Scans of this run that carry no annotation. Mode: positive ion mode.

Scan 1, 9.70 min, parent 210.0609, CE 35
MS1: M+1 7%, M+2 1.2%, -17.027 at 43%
peak|peak_mz|I(rel)
1|192.902|1000
2|174.983|107

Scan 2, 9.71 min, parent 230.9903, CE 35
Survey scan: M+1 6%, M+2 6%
peak|peak_mz|I(rel)
1|213.107|1000
2|183.993|609
3|142.146|350
4|211.969|268
5|220.975|256
6|174.157|242
7|187.015|220
8|184.949|162
9|186.196|144
10|214.188|130
11|69.998|128
12|143.112|87
13|188.812|49
14|156.144|48
15|170.105|44
16|169.149|42
17|206.848|40
18|194.134|39
19|74.103|35
20|157.089|30
21|211.108|28
22|171.924|27

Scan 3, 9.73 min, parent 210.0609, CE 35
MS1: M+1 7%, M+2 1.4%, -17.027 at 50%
peak|peak_mz|I(rel)
1|192.888|1000
2|174.937|113

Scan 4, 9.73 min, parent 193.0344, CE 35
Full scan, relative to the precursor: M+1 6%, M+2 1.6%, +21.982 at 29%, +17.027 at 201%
peak|peak_mz|I(rel)
1|174.908|1000
2|146.983|61

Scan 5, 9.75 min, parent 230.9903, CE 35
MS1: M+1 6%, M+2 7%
peak|peak_mz|I(rel)
1|186.952|1000
2|213.118|758
3|185.144|316
4|143.003|122
5|201.248|113
6|203.246|103
7|212.201|86
8|98.984|85
9|171.143|84
10|141.987|68
11|124.996|61
12|119.070|60
13|158.826|47
14|221.954|47
15|122.939|46
16|149.160|42
17|112.984|29
18|214.115|28
19|97.931|27
20|169.999|27
21|175.102|21
22|109.104|20

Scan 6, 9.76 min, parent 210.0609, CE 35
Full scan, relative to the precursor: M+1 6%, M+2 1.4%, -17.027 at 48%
peak|peak_mz|I(rel)
1|192.892|1000
2|174.929|114

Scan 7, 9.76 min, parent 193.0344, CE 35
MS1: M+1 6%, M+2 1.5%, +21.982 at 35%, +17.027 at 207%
peak|peak_mz|I(rel)
1|174.937|1000
2|147.096|51

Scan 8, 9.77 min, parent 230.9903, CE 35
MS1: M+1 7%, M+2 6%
peak|peak_mz|I(rel)
1|213.108|1000
2|142.178|996
3|187.025|682
4|184.045|677
5|212.205|541
6|174.185|289
7|185.140|248
8|214.038|178
9|201.151|126
10|126.010|115
11|169.972|108
12|189.131|104
13|125.055|76
14|158.012|74
15|217.088|70
16|124.053|63
17|135.067|62
18|215.808|52
19|202.016|52
20|144.062|49
21|79.051|47
22|209.218|47

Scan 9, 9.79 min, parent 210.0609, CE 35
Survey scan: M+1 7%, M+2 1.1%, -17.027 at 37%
peak|peak_mz|I(rel)
1|192.863|1000
2|174.907|105

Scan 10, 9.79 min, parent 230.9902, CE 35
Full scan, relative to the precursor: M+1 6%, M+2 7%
peak|peak_mz|I(rel)
1|213.073|1000
2|142.057|792
3|187.057|720
4|184.052|492
5|174.192|419
6|212.093|254
7|188.902|198
8|214.150|178
9|170.064|173
10|70.039|141
11|143.146|133
12|220.795|129
13|202.995|88
14|185.024|83
15|202.200|82
16|125.014|81
17|171.091|78
18|205.199|69
19|206.954|68
20|169.172|65
21|123.992|62
22|201.022|56

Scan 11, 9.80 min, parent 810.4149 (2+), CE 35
peak|peak_mz|I(rel)
1|736.568|1000
2|680.504|293
3|679.798|271
4|1164.442|218
5|737.409|167
6|788.065|154
7|801.809|147
8|1165.482|110
9|722.380|85
10|723.053|84
11|666.522|79
12|1065.498|67
13|1221.469|64
14|665.751|60
15|793.572|53
16|1222.431|48
17|1066.441|47
18|738.099|44
19|789.106|37
20|727.616|36
21|994.459|33
22|308.107|28

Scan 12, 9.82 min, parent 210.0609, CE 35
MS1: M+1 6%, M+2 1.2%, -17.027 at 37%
peak|peak_mz|I(rel)
1|192.883|1000
2|174.892|109
3|191.123|22

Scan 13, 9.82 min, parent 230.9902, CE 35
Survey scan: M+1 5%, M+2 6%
peak|peak_mz|I(rel)
1|213.038|1000
2|186.942|845
3|142.004|841
4|212.257|657
5|189.131|348
6|201.956|343
7|174.170|328
8|214.134|285
9|184.024|285
10|186.201|214
11|201.053|199
12|211.193|185
13|185.093|182
14|170.043|180
15|203.168|179
16|220.824|174
17|70.102|171
18|143.122|137
19|194.150|124
20|168.923|85
21|125.154|80
22|147.054|73

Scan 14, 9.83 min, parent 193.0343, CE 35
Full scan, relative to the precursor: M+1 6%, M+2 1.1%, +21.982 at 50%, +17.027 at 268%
peak|peak_mz|I(rel)
1|174.895|1000
2|147.064|78
3|176.916|76
4|151.024|21

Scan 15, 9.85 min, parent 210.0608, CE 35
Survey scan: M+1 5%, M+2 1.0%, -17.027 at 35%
peak|peak_mz|I(rel)
1|192.901|1000
2|175.018|105
3|190.997|36

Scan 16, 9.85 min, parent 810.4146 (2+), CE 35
peak|peak_mz|I(rel)
1|736.580|1000
2|679.785|282
3|680.412|218
4|1164.440|194
5|788.068|175
6|737.652|170
7|801.753|135
8|722.596|124
9|1165.473|98
10|665.834|96
11|681.081|94
12|1065.434|88
13|1221.502|75
14|666.617|67
15|793.200|66
16|1222.630|62
17|1066.455|51
18|1166.462|44
19|994.352|43
20|723.538|41
21|728.352|40
22|789.183|30

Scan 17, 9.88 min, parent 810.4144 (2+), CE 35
peak|peak_mz|I(rel)
1|736.412|1000
2|737.104|692
3|679.872|446
4|680.520|411
5|1164.421|298
6|722.598|219
7|666.096|179
8|1165.511|152
9|788.663|139
10|802.085|138
11|1221.452|119
12|1065.434|117
13|787.831|109
14|801.439|98
15|737.917|79
16|1222.479|68
17|1066.469|68
18|1166.430|64
19|681.492|64
20|793.714|62
21|994.415|53
22|727.620|48

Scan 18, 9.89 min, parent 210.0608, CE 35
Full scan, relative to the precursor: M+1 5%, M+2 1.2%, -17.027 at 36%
peak|peak_mz|I(rel)
1|192.903|1000
2|174.931|96
3|191.018|67

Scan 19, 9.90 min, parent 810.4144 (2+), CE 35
peak|peak_mz|I(rel)
1|737.050|1000
2|736.310|560
3|801.837|502
4|680.477|458
5|679.861|341
6|802.502|320
7|1164.431|227
8|1165.462|196
9|788.165|184
10|666.145|183
11|723.068|148
12|1065.454|113
13|1221.524|90
14|1222.543|85
15|722.339|82
16|1066.439|81
17|1166.516|63
18|994.366|61
19|793.198|58
20|788.952|58
21|666.972|52
22|794.108|48

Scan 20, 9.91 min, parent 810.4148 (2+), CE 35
peak|peak_mz|I(rel)
1|736.574|1000
2|680.490|345
3|679.805|250
4|737.492|198
5|1164.513|177
6|801.784|148
7|722.624|138
8|1165.533|118
9|666.508|101
10|788.556|84
11|665.795|79
12|1065.520|75
13|1221.549|71
14|787.834|66
15|793.565|62
16|1066.428|54
17|994.426|49
18|1166.508|44
19|1222.474|40
20|723.658|40
21|308.211|38
22|681.484|36

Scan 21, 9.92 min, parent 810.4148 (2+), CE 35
peak|peak_mz|I(rel)
1|737.021|1000
2|736.346|825
3|680.057|766
4|801.905|497
5|1164.450|327
6|681.078|214
7|722.627|210
8|788.628|183
9|1165.482|175
10|787.837|146
11|1065.396|125
12|1221.583|112
13|665.859|111
14|666.571|102
15|738.101|78
16|1066.409|78
17|994.373|75
18|1166.483|68
19|793.548|67
20|1222.499|65
21|723.421|51
22|1223.492|39

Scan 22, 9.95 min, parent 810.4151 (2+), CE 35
peak|peak_mz|I(rel)
1|736.346|1000
2|737.051|808
3|679.864|537
4|680.537|346
5|1164.435|335
6|801.741|217
7|788.045|216
8|666.076|210
9|1165.446|165
10|723.116|135
11|722.336|111
12|1065.488|105
13|1221.481|105
14|793.124|100
15|1222.485|92
16|994.408|77
17|737.993|57
18|728.466|53
19|1166.438|51
20|727.607|47
21|1066.426|46
22|793.985|45

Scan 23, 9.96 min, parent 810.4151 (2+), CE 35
peak|peak_mz|I(rel)
1|737.140|1000
2|736.331|940
3|802.001|418
4|680.494|388
5|679.811|382
6|1164.430|304
7|788.073|255
8|1165.469|178
9|723.070|133
10|1065.420|128
11|665.874|116
12|722.276|116
13|1221.473|112
14|793.211|89
15|1222.542|79
16|801.330|78
17|666.639|77
18|1066.488|76
19|1166.449|74
20|727.645|65
21|788.925|60
22|994.346|58

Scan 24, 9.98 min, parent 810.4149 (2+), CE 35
peak|peak_mz|I(rel)
1|736.357|1000
2|737.218|949
3|680.070|787
4|1164.355|302
5|801.801|255
6|788.077|240
7|722.565|219
8|666.022|201
9|1165.488|187
10|681.057|180
11|1065.375|158
12|1221.413|145
13|793.054|111
14|1222.542|95
15|994.360|77
16|1166.539|74
17|793.948|60
18|727.610|60
19|1066.385|59
20|788.991|52
21|666.900|48
22|728.581|42

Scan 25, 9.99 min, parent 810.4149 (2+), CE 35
peak|peak_mz|I(rel)
1|736.623|1000
2|680.096|458
3|801.912|308
4|1164.425|173
5|737.601|163
6|722.630|126
7|787.859|120
8|666.055|116
9|1165.464|115
10|788.621|102
11|681.082|101
12|1065.347|82
13|1221.503|75
14|793.512|61
15|1222.516|57
16|1066.391|50
17|994.368|40
18|728.320|39
19|1166.448|37
20|794.585|27
21|723.601|26
22|666.895|24

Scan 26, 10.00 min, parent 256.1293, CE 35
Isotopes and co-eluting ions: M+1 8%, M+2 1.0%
peak|peak_mz|I(rel)
1|155.077|1000
2|114.018|232
3|97.051|120
4|99.034|101
5|210.093|26
6|212.169|26

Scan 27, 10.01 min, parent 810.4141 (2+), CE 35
peak|peak_mz|I(rel)
1|737.072|1000
2|736.310|962
3|680.007|780
4|1164.453|343
5|788.073|245
6|801.718|212
7|666.045|197
8|681.097|188
9|1165.541|171
10|1221.466|155
11|723.037|149
12|722.382|116
13|1065.333|109
14|1222.540|84
15|1166.422|76
16|793.951|74
17|994.396|73
18|793.044|68
19|1066.370|61
20|308.233|54
21|789.111|52
22|728.453|48

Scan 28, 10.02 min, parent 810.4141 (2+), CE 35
peak|peak_mz|I(rel)
1|736.599|1000
2|680.051|475
3|801.747|223
4|1164.365|196
5|788.060|149
6|666.045|130
7|737.466|123
8|1165.494|121
9|681.071|99
10|1065.460|77
11|802.491|72
12|723.061|71
13|1221.471|64
14|738.101|62
15|722.419|57
16|994.384|54
17|789.089|51
18|1222.501|49
19|793.202|45
20|1066.413|44
21|1166.567|33
22|794.189|32

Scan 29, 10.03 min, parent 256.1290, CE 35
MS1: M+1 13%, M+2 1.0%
peak|peak_mz|I(rel)
1|155.078|1000
2|114.033|258
3|97.056|116
4|99.045|108
5|210.165|33
6|212.069|29
7|238.064|27
8|86.042|22

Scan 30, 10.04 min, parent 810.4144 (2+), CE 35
peak|peak_mz|I(rel)
1|736.592|1000
2|679.831|285
3|680.551|257
4|1164.440|188
5|737.530|161
6|722.649|126
7|1165.507|123
8|801.808|113
9|788.647|98
10|666.672|81
11|1221.470|76
12|665.851|74
13|1065.450|73
14|787.766|72
15|1222.495|58
16|793.620|45
17|1066.487|41
18|994.394|39
19|1166.527|37
20|727.675|27
21|728.552|24
22|1223.506|23

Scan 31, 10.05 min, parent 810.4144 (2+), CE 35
peak|peak_mz|I(rel)
1|737.104|1000
2|736.315|903
3|802.104|481
4|680.485|421
5|679.763|386
6|788.063|299
7|1164.354|263
8|1165.477|187
9|1221.423|120
10|723.190|119
11|1065.410|118
12|666.510|115
13|1222.536|107
14|722.358|105
15|665.819|100
16|793.619|97
17|1066.495|69
18|1166.534|65
19|681.462|64
20|789.066|58
21|994.408|49
22|727.828|48

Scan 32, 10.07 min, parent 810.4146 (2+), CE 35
peak|peak_mz|I(rel)
1|736.551|1000
2|679.788|284
3|680.392|220
4|1164.406|198
5|737.502|180
6|666.048|127
7|801.747|114
8|1165.485|109
9|788.569|99
10|787.765|94
11|681.105|84
12|722.391|84
13|1221.426|80
14|1065.459|77
15|723.043|64
16|793.132|61
17|1222.530|56
18|1066.392|41
19|728.132|40
20|994.370|39
21|802.409|36
22|1166.408|34

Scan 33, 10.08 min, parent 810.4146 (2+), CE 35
peak|peak_mz|I(rel)
1|737.016|1000
2|736.313|910
3|680.066|774
4|801.886|501
5|1164.436|309
6|1165.489|206
7|722.638|205
8|788.526|190
9|681.020|182
10|1221.465|135
11|787.833|130
12|1065.462|130
13|665.864|126
14|793.420|124
15|666.571|111
16|738.078|79
17|1222.492|77
18|1066.488|64
19|727.666|59
20|1166.487|58
21|994.351|54
22|723.629|48

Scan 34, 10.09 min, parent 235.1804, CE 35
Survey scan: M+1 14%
peak|peak_mz|I(rel)
1|86.077|1000
2|87.078|585
3|166.144|71
4|218.123|20

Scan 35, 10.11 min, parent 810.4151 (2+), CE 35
peak|peak_mz|I(rel)
1|736.595|1000
2|680.476|275
3|679.819|264
4|1164.395|200
5|737.561|163
6|788.141|156
7|801.766|132
8|666.105|125
9|1165.490|109
10|723.053|99
11|1065.398|87
12|1221.463|82
13|722.346|66
14|793.601|58
15|1066.494|53
16|1166.508|46
17|1222.456|45
18|994.385|34
19|792.691|30
20|727.663|29
21|308.138|26
22|681.447|26

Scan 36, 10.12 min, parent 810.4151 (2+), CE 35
peak|peak_mz|I(rel)
1|736.546|1000
2|679.818|318
3|680.559|280
4|801.796|277
5|737.529|255
6|1164.468|182
7|1165.466|113
8|787.820|103
9|788.584|100
10|722.426|87
11|1065.455|73
12|802.588|71
13|723.302|67
14|1221.531|67
15|666.452|64
16|665.727|52
17|793.089|50
18|794.049|49
19|1222.422|45
20|1166.557|41
21|1066.455|40
22|994.410|40

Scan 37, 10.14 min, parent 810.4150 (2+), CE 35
peak|peak_mz|I(rel)
1|736.591|1000
2|680.523|294
3|679.794|263
4|1164.471|180
5|737.560|160
6|722.640|132
7|801.762|129
8|1165.497|109
9|788.569|98
10|787.758|80
11|1221.489|77
12|665.868|70
13|1065.421|69
14|666.536|61
15|1222.450|56
16|792.981|49
17|994.332|44
18|1066.407|42
19|727.695|39
20|1166.452|35
21|793.796|34
22|802.520|27

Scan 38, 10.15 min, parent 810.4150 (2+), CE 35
peak|peak_mz|I(rel)
1|737.146|1000
2|736.312|829
3|680.082|704
4|801.815|379
5|1164.550|271
6|788.649|161
7|722.652|160
8|1165.516|160
9|787.850|130
10|680.967|122
11|1065.378|109
12|666.561|101
13|802.473|99
14|1221.552|96
15|665.838|90
16|793.186|75
17|727.780|60
18|1066.475|59
19|994.382|57
20|1166.447|56
21|1222.551|51
22|723.520|48

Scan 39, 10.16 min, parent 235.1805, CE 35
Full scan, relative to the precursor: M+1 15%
peak|peak_mz|I(rel)
1|86.040|1000
2|87.092|546
3|166.180|80

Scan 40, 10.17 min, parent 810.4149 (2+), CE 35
peak|peak_mz|I(rel)
1|736.565|1000
2|679.820|291
3|680.495|288
4|737.536|203
5|1164.438|179
6|801.888|157
7|787.984|134
8|666.090|125
9|722.654|119
10|1165.438|94
11|1065.402|89
12|1221.511|75
13|1166.426|47
14|1222.511|47
15|1066.471|46
16|788.809|37
17|994.393|37
18|538.267|32
19|792.789|31
20|728.086|30
21|723.651|30
22|308.264|30

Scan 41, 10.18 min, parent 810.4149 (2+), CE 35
peak|peak_mz|I(rel)
1|737.105|1000
2|736.319|915
3|680.524|438
4|679.747|373
5|801.788|337
6|1164.467|296
7|722.653|191
8|788.535|174
9|1165.467|157
10|665.812|121
11|1065.346|110
12|1221.450|108
13|666.628|103
14|787.741|99
15|802.532|90
16|1066.416|81
17|1222.493|73
18|793.087|63
19|994.326|55
20|1166.453|54
21|308.264|46
22|727.763|45

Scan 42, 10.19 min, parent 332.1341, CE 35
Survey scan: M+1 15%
peak|peak_mz|I(rel)
1|314.157|1000
2|152.065|80
3|170.067|77
4|108.126|35
5|136.115|26

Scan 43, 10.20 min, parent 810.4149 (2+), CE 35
peak|peak_mz|I(rel)
1|736.558|1000
2|680.577|293
3|679.760|286
4|737.525|200
5|1164.469|186
6|722.607|117
7|801.622|112
8|787.797|107
9|1165.472|93
10|666.626|84
11|1065.446|77
12|1221.438|77
13|665.903|64
14|1222.557|60
15|793.083|56
16|788.406|54
17|789.039|46
18|994.382|45
19|802.423|41
20|1166.431|40
21|1066.380|39
22|794.036|35

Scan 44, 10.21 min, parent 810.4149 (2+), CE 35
peak|peak_mz|I(rel)
1|736.565|1000
2|680.532|280
3|679.761|266
4|801.725|235
5|737.561|220
6|1164.457|197
7|722.637|126
8|1165.513|110
9|788.554|98
10|787.837|89
11|1065.469|79
12|666.565|70
13|1221.439|68
14|802.481|66
15|665.764|59
16|793.126|56
17|1166.463|55
18|1066.383|47
19|1222.494|43
20|681.511|42
21|994.356|40
22|723.648|33

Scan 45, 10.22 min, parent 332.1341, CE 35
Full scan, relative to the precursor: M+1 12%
peak|peak_mz|I(rel)
1|314.164|1000
2|315.098|151
3|152.085|96
4|170.176|92
5|108.056|42
6|136.125|26

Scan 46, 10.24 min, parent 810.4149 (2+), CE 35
peak|peak_mz|I(rel)
1|736.585|1000
2|679.849|282
3|680.554|226
4|1164.437|188
5|737.575|144
6|722.574|131
7|801.762|129
8|1165.535|115
9|666.527|95
10|787.796|91
11|1065.426|85
12|788.584|77
13|1221.497|70
14|665.757|70
15|994.386|57
16|1066.402|49
17|723.546|43
18|793.750|41
19|1222.448|41
20|1166.482|40
21|681.466|38
22|728.538|31

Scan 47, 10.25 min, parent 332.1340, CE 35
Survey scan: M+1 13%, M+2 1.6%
peak|peak_mz|I(rel)
1|314.145|1000
2|315.153|158
3|152.093|94
4|170.100|84
5|108.148|41
6|136.123|21

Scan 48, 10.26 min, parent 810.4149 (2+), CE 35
peak|peak_mz|I(rel)
1|737.125|1000
2|802.188|721
3|680.471|696
4|736.479|566
5|1165.476|297
6|788.393|255
7|679.786|236
8|1164.411|201
9|666.203|194
10|722.784|192
11|1222.471|131
12|1066.495|103
13|802.958|93
14|793.625|89
15|1166.562|83
16|1065.493|81
17|1221.490|70
18|994.387|64
19|801.476|57
20|308.186|54
21|666.937|51
22|456.187|46

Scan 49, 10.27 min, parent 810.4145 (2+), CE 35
peak|peak_mz|I(rel)
1|736.559|1000
2|680.019|482
3|1164.459|186
4|737.606|158
5|788.063|153
6|801.753|132
7|1165.490|121
8|722.591|115
9|681.022|110
10|1065.404|85
11|1221.465|83
12|666.504|74
13|665.816|70
14|793.598|69
15|1066.391|48
16|994.341|46
17|1222.543|42
18|1166.532|37
19|723.546|35
20|727.952|30
21|789.017|30
22|792.804|28

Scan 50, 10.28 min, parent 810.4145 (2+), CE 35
peak|peak_mz|I(rel)
1|736.597|1000
2|680.057|438
3|802.088|227
4|788.101|157
5|1164.429|152
6|737.385|149
7|1165.459|109
8|723.086|83
9|666.478|80
10|1065.402|72
11|801.476|70
12|680.901|68
13|722.432|65
14|1221.511|65
15|665.821|61
16|1066.511|55
17|738.177|53
18|793.517|53
19|1166.540|50
20|1222.511|49
21|994.313|45
22|788.989|36

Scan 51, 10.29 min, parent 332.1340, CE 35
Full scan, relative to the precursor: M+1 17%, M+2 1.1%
peak|peak_mz|I(rel)
1|314.148|1000
2|152.075|84
3|170.086|80
4|108.105|32
5|136.024|24

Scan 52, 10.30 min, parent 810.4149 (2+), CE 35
peak|peak_mz|I(rel)
1|736.521|1000
2|680.048|480
3|737.491|206
4|1164.442|177
5|801.763|140
6|787.992|140
7|666.042|126
8|1165.491|113
9|681.010|105
10|1065.448|84
11|1221.416|70
12|723.129|68
13|722.362|61
14|1222.506|54
15|788.670|53
16|792.993|52
17|1066.420|40
18|728.131|36
19|994.411|33
20|1166.502|31
21|667.028|31
22|308.222|29

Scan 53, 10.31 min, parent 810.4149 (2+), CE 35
peak|peak_mz|I(rel)
1|736.564|1000
2|680.023|489
3|802.024|276
4|737.599|237
5|1164.478|188
6|722.645|130
7|1165.465|106
8|681.060|104
9|787.805|88
10|666.574|83
11|1221.516|81
12|1065.351|78
13|788.407|71
14|665.854|65
15|1222.579|55
16|1066.376|50
17|994.337|44
18|801.363|43
19|793.226|41
20|1166.431|39
21|789.134|38
22|727.557|29

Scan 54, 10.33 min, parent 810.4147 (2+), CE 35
peak|peak_mz|I(rel)
1|736.575|1000
2|680.038|463
3|1164.450|199
4|788.032|167
5|722.631|139
6|737.422|135
7|681.068|119
8|666.053|117
9|801.827|108
10|1165.438|105
11|1065.449|75
12|1221.519|66
13|738.044|46
14|793.258|43
15|1066.483|42
16|1222.544|41
17|727.698|41
18|723.527|34
19|994.423|33
20|794.167|30
21|1166.424|30
22|667.008|28

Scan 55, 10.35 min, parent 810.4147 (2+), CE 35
peak|peak_mz|I(rel)
1|736.554|1000
2|680.043|522
3|801.784|260
4|737.502|208
5|1164.388|194
6|722.599|130
7|1165.545|121
8|788.613|106
9|681.050|103
10|787.769|89
11|1065.384|81
12|1221.479|73
13|666.562|61
14|665.882|60
15|802.544|60
16|1222.514|54
17|994.345|46
18|727.788|45
19|1066.375|44
20|794.027|43
21|1166.513|41
22|793.238|41

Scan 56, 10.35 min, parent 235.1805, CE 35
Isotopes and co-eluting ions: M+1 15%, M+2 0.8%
peak|peak_mz|I(rel)
1|86.079|1000
2|87.039|518
3|166.035|60

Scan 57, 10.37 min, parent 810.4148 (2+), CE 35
peak|peak_mz|I(rel)
1|736.586|1000
2|680.045|509
3|737.531|244
4|1164.408|202
5|681.032|143
6|801.675|134
7|788.537|131
8|666.056|122
9|1165.433|120
10|1065.410|103
11|787.791|82
12|722.326|75
13|1221.533|74
14|722.951|64
15|1222.467|57
16|1066.437|54
17|793.459|48
18|994.394|46
19|728.607|38
20|1166.556|35
21|995.401|34
22|727.608|33

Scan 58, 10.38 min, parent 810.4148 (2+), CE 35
peak|peak_mz|I(rel)
1|736.565|1000
2|680.024|530
3|801.797|287
4|737.517|231
5|1164.484|204
6|1165.469|141
7|722.634|137
8|788.622|121
9|681.003|112
10|787.854|108
11|666.481|87
12|1065.393|87
13|793.473|75
14|1221.500|74
15|802.530|73
16|1222.543|57
17|665.838|53
18|1066.419|47
19|1166.512|46
20|994.370|40
21|723.740|38
22|308.258|30

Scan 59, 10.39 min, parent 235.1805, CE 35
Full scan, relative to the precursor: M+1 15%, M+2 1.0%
peak|peak_mz|I(rel)
1|86.030|1000
2|87.083|548
3|166.077|69

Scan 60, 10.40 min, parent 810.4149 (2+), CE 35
peak|peak_mz|I(rel)
1|736.586|1000
2|680.475|294
3|679.841|266
4|1164.499|190
5|737.401|174
6|801.845|149
7|1165.470|132
8|666.090|119
9|788.560|109
10|1065.397|85
11|1221.524|79
12|723.118|78
13|787.771|78
14|1222.558|75
15|722.359|74
16|793.156|51
17|1066.469|46
18|994.421|43
19|1166.430|43
20|727.656|41
21|738.051|38
22|794.002|35

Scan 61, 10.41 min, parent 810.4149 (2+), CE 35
peak|peak_mz|I(rel)
1|736.585|1000
2|680.068|458
3|801.858|311
4|737.533|204
5|1164.469|195
6|788.056|151
7|722.584|125
8|666.060|114
9|1165.518|112
10|680.922|74
11|1221.520|72
12|1065.391|68
13|793.612|58
14|1222.541|46
15|1066.383|40
16|994.425|39
17|789.007|38
18|1166.514|36
19|681.549|30
20|667.064|30
21|727.616|27
22|728.469|27

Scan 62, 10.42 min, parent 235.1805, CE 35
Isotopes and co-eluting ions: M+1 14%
peak|peak_mz|I(rel)
1|86.111|1000
2|87.067|495
3|166.039|70

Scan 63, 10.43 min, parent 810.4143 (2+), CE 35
peak|peak_mz|I(rel)
1|736.580|1000
2|680.021|448
3|1164.408|178
4|737.591|140
5|1165.483|113
6|666.047|110
7|722.596|107
8|802.000|98
9|787.863|92
10|681.125|92
11|1221.501|81
12|788.601|76
13|1065.403|71
14|793.170|59
15|1222.493|49
16|728.083|43
17|1166.471|39
18|667.057|38
19|1066.494|38
20|994.405|34
21|723.524|34
22|456.204|27

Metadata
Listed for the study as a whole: Jatropha curcas, blank sample
Instrument: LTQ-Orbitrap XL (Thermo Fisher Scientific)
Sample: dev stage: stage 4; isolate: KDRI2022_SE15_JC0004; organism: Jatropha curcas
Dataset: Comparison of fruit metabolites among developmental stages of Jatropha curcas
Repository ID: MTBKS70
